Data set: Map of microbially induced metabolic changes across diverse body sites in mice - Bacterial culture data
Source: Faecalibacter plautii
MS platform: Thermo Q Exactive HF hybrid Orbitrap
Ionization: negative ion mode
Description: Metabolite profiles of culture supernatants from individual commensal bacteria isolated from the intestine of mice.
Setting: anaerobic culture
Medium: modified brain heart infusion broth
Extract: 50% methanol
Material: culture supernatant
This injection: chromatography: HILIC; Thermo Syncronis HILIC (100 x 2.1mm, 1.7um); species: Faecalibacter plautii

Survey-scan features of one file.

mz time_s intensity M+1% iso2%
74.962 195 1.2e4 - -
395.014 195 1.1e4 - -
144.959 195 1.0e5 - -
189.949 195 8.9e4 11 -
218.102 195 6.0e4 14 -
90.028 195 2.6e4 - -
251.921 195 2.2e4 - -
400.887 195 1.9e4 - -
144.066 195 1.8e4 - -
145.959 195 1.1e4 - -
142.928 196 1.0e5 - -
333.081 196 5.8e4 17 -
244.847 196 5.4e4 - -
312.835 196 5.4e4 25 -
356.861 196 4.4e4 26 -
377.107 196 4.2e4 - -
89.030 196 3.7e4 - -
236.816 196 3.3e4 - -
186.954 196 3.2e4 - -
194.905 196 3.2e4 - -
235.819 196 2.6e4 - -
198.863 196 2.4e4 - -
295.735 196 2.4e4 - -
146.927 196 2.1e4 - -
343.892 196 2.1e4 - -
128.928 196 1.9e4 - -
202.856 196 1.5e4 - -
245.848 196 1.4e4 - -
199.850 196 1.3e4 - -
299.729 196 1.2e4 - -
239.076 196 1.2e4 - -
170.938 196 1.2e4 - -
174.933 196 1.1e4 - -
201.858 197 5.7e4 - -
256.936 197 4.1e4 - -
115.897 197 1.4e4 - -
288.873 197 1.3e4 - -
89.249 197 1.3e4 - -
182.988 197 2.0e4 - -
323.052 197 1.2e4 - -
241.118 198 4.8e4 13 -
89.031 198 2.8e4 - -
297.732 198 2.7e4 - -
115.943 198 1.5e4 - -
144.955 198 1.2e4 - -
332.085 199 1.1e4 - -
100.914 199 3.7e4 - -
186.954 199 3.1e4 - -
89.017 200 2.4e4 - -
351.787 200 1.7e4 - -
100.952 201 4.0e4 - -
204.050 201 3.7e4 - -
230.102 201 2.9e4 - -
309.108 201 2.4e4 - -
411.879 201 1.8e4 - -
263.102 201 1.7e4 - -
293.074 201 1.6e4 - -
318.069 201 1.5e4 - -
211.081 201 1.3e4 - -
250.107 201 3.9e4 - -
193.815 201 3.4e4 - -
261.063 201 2.6e4 - -
337.100 201 2.4e4 - -
353.134 201 2.4e4 - -
310.103 201 2.1e4 - -
349.789 201 1.7e4 - -
229.118 201 1.4e4 - -
451.181 201 1.3e4 - -
437.166 201 1.2e4 - -
89.019 202 3.0e4 - -
243.043 202 1.6e4 - -
167.082 202 1.2e4 - -
167.055 203 1.7e4 - -
279.058 203 1.7e4 - -
136.862 203 1.3e4 - -
115.022 203 1.3e4 - -
247.074 203 1.2e4 - -
201.801 203 6.2e4 - -
100.914 203 3.6e4 - -
323.084 203 3.2e4 - -
115.897 203 1.5e4 - -
325.139 203 1.5e4 - -
144.890 203 1.2e4 - -
328.808 203 1.1e4 - -
89.017 204 2.3e4 - -
89.018 204 2.2e4 - -
206.048 204 2.0e4 - -
296.087 205 1.0e4 - -
115.943 205 1.4e4 - -
298.103 205 1.2e4 - -
100.952 206 2.9e4 - -
100.915 206 2.6e4 - -
100.926 207 3.1e4 - -
121.981 208 3.7e4 - -
212.055 208 3.2e4 - -
109.999 208 3.0e4 - -
100.914 208 2.7e4 - -
250.071 208 1.9e4 - -
198.807 208 1.8e4 - -
231.966 208 1.3e4 - -
170.045 208 1.2e4 - -
93.009 208 1.1e4 - -
243.097 209 6.1e4 11 -
89.009 209 4.3e4 - -
107.956 209 1.8e4 - -
325.100 209 1.4e4 - -
318.736 209 5.5e4 - -
329.134 209 4.8e4 18 -
313.113 209 3.5e4 - -
89.019 209 2.5e4 - -
224.802 210 5.4e4 - -
157.025 210 3.4e4 - -
89.018 210 2.6e4 - -
89.031 210 2.2e4 - -
158.045 210 2.2e4 - -
330.165 210 1.9e4 - -
287.745 210 1.7e4 - -
226.829 211 6.0e4 - -
89.030 211 2.9e4 - -
89.017 211 2.0e4 - -
289.742 211 1.7e4 - -
380.712 211 1.4e4 - -
246.846 211 1.3e4 - -
216.087 211 1.2e4 - -
226.799 211 1.1e4 - -
266.063 211 4.5e4 10 -
351.079 211 1.3e4 - -
240.134 212 5.7e4 - -
247.809 212 3.8e4 - -
226.801 212 1.8e4 - -
144.045 212 1.7e4 - -
187.021 213 1.7e4 - -
227.959 213 1.3e4 - -
160.061 213 4.7e4 - -
59.996 213 2.9e4 - -
89.031 213 2.4e4 - -
249.807 213 1.9e4 - -
148.979 213 1.5e4 - -
98.949 214 5.1e4 - -
89.019 214 3.1e4 - -
213.888 214 2.6e4 - -
100.946 214 1.4e4 - -
394.139 214 1.1e4 - -
100.914 215 3.2e4 - -
115.897 215 1.3e4 - -
197.056 215 1.1e4 - -
96.960 215 8.0e4 - -
124.954 215 5.5e4 - -
362.134 215 1.5e4 - -
274.118 215 1.5e4 - -
330.075 215 1.3e4 - -
139.944 216 7.6e4 - -
129.019 216 5.1e4 - -
199.977 216 3.2e4 - -
100.914 216 2.6e4 - -
346.103 216 1.7e4 - -
153.868 216 1.1e4 - -
357.072 216 1.1e4 - -
144.959 216 5.4e4 - -
132.900 216 4.8e4 - -
137.891 216 3.4e4 - -
270.941 216 2.9e4 - -
220.064 216 2.7e4 - -
272.103 216 2.5e4 - -
243.080 216 1.9e4 - -
227.959 216 1.2e4 - -
184.934 217 6.4e4 10 -
100.926 217 5.5e4 - -
173.962 217 4.5e4 - -
150.991 217 4.3e4 - -
89.039 217 3.7e4 - -
100.952 217 3.5e4 - -
181.939 217 3.0e4 - -
413.120 217 1.8e4 - -
186.045 217 1.3e4 - -
115.944 217 1.1e4 - -
187.041 218 4.5e4 - -
93.009 218 3.2e4 - -
97.931 218 2.5e4 - -
109.933 218 1.2e4 - -
174.076 218 3.2e4 - -
173.045 218 1.8e4 - -
397.092 218 1.5e4 - -
101.924 218 1.4e4 - -
230.951 218 1.3e4 - -
227.936 218 1.1e4 - -
168.029 218 1.1e4 - -
151.060 219 6.9e4 - -
232.931 219 5.0e4 - -
174.040 219 2.8e4 - -
90.028 219 2.1e4 - -
257.030 219 1.6e4 - -
151.037 219 1.6e4 - -
201.076 219 1.6e4 - -
289.103 219 1.4e4 - -
100.952 220 2.8e4 - -
263.124 220 2.1e4 - -
221.053 220 1.8e4 - -
156.951 220 1.7e4 - -
151.010 220 1.5e4 - -
